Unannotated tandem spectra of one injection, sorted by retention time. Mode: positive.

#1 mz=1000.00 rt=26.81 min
above 30% of base peak: [53.003, 58.065, 84.081, 87.004, 88.076, 98.984, 113.964]
5-30%: [55.055, 56.965, 57.070, 60.045, 62.929, 64.927, 69.070, 70.013, 70.065, 71.086, 72.044, 77.999, 79.018, 81.070, 86.096, 88.004, 90.948, 91.054, 131.974, 149.023, 256.263]

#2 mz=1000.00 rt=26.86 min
above 30% of base peak: [53.003, 58.065, 62.929, 70.065, 77.999, 84.081, 87.004, 88.076, 98.984, 113.964, 256.263]
5-30%: [55.055, 56.965, 57.070, 59.049, 60.045, 64.927, 69.070, 70.013, 71.086, 72.044, 79.018, 81.070, 86.096, 88.004, 90.948, 91.054, 149.023]

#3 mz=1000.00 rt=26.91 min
above 30% of base peak: [58.065, 84.081, 87.004, 88.076, 98.984, 113.963, 256.263]
5-30%: [53.003, 55.054, 56.965, 57.070, 59.049, 60.045, 62.929, 64.927, 70.065, 71.086, 72.044, 77.999, 79.018, 83.085, 86.096, 88.004, 90.947, 91.054, 102.091, 149.023, 257.266]

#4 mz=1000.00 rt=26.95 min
above 30% of base peak: [256.263]
5-30%: [53.003, 56.965, 57.070, 58.065, 62.929, 70.065, 77.999, 84.081, 87.004, 88.076, 98.984, 102.091, 113.964, 257.266]
below 5%: [55.055, 59.049, 64.927, 69.070, 71.086, 72.044, 79.018, 83.085, 86.096, 88.004, 131.974, 149.023, 660.665]

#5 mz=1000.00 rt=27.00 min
above 30% of base peak: [256.263]
5-30%: [53.003, 57.070, 58.065, 62.929, 84.081, 87.004, 88.076, 98.984, 102.091, 113.964, 257.267]
below 5%: [56.965, 64.927, 69.070, 70.065, 71.086, 72.044, 74.060, 77.999, 83.085, 86.096, 88.004, 149.023]

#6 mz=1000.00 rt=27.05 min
above 30% of base peak: [256.263]
5-30%: [53.003, 57.070, 58.065, 84.081, 87.004, 88.076, 98.984, 102.091, 113.964, 257.266]
below 5%: [55.055, 56.965, 62.929, 69.070, 70.065, 71.086, 74.060, 77.999, 83.085, 149.023]

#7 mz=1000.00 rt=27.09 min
above 30% of base peak: [256.263]
5-30%: [53.003, 57.070, 58.065, 62.929, 70.065, 71.086, 77.999, 84.081, 87.004, 88.076, 98.984, 102.091, 113.964, 257.266]
below 5%: [55.055, 56.965, 59.049, 64.927, 69.070, 72.044, 74.060, 81.070, 83.085, 86.096, 88.004, 97.101, 149.023]

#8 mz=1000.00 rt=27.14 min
above 30% of base peak: [58.065, 256.263]
5-30%: [53.003, 55.055, 56.965, 57.070, 62.929, 69.070, 70.065, 71.086, 77.999, 81.070, 83.086, 84.081, 86.096, 87.004, 88.076, 95.086, 97.101, 98.984, 102.091, 113.964, 149.023, 257.266]
below 5%: [59.049, 64.927, 72.044, 88.004]

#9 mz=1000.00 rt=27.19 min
above 30% of base peak: [53.003, 57.070, 58.065, 69.070, 83.086, 84.081, 87.004, 88.076, 97.101, 98.984, 113.964, 256.263]
5-30%: [55.055, 56.965, 62.929, 70.065, 71.086, 77.999, 81.070, 86.096, 95.085, 100.076, 109.101, 111.117, 114.091, 121.101, 149.023, 257.267]

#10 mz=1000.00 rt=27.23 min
above 30% of base peak: [55.055, 57.070, 58.065, 69.070, 71.086, 81.070, 83.086, 84.081, 95.086, 97.101]
5-30%: [53.003, 62.929, 67.054, 70.065, 85.101, 87.004, 88.076, 97.065, 98.984, 100.076, 109.101, 111.080, 111.117, 113.964, 114.091, 121.101, 135.117, 256.263]

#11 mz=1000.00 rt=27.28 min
above 30% of base peak: [55.055, 57.070, 58.065, 69.070, 71.086, 81.070, 83.086, 95.086, 97.101]
5-30%: [53.003, 67.054, 84.081, 85.101, 86.060, 87.004, 93.070, 97.065, 98.984, 100.076, 107.086, 109.101, 111.080, 111.117, 113.964, 114.091, 121.101, 135.117, 149.132]

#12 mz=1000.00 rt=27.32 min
above 30% of base peak: [55.055, 57.070, 69.070, 71.086, 81.070, 83.086, 95.086, 97.101]
5-30%: [53.003, 58.065, 67.054, 84.081, 85.101, 86.060, 93.070, 97.065, 100.076, 107.086, 109.101, 111.080, 111.117, 113.964, 114.091, 121.101, 125.096, 128.107, 135.117, 149.132]

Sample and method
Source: Actinokineospora sp. EG49
Acquired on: Q Exactive
Strain: EG49
Method: Q Exactive
Study: Actinokineospora EG49 elicitation
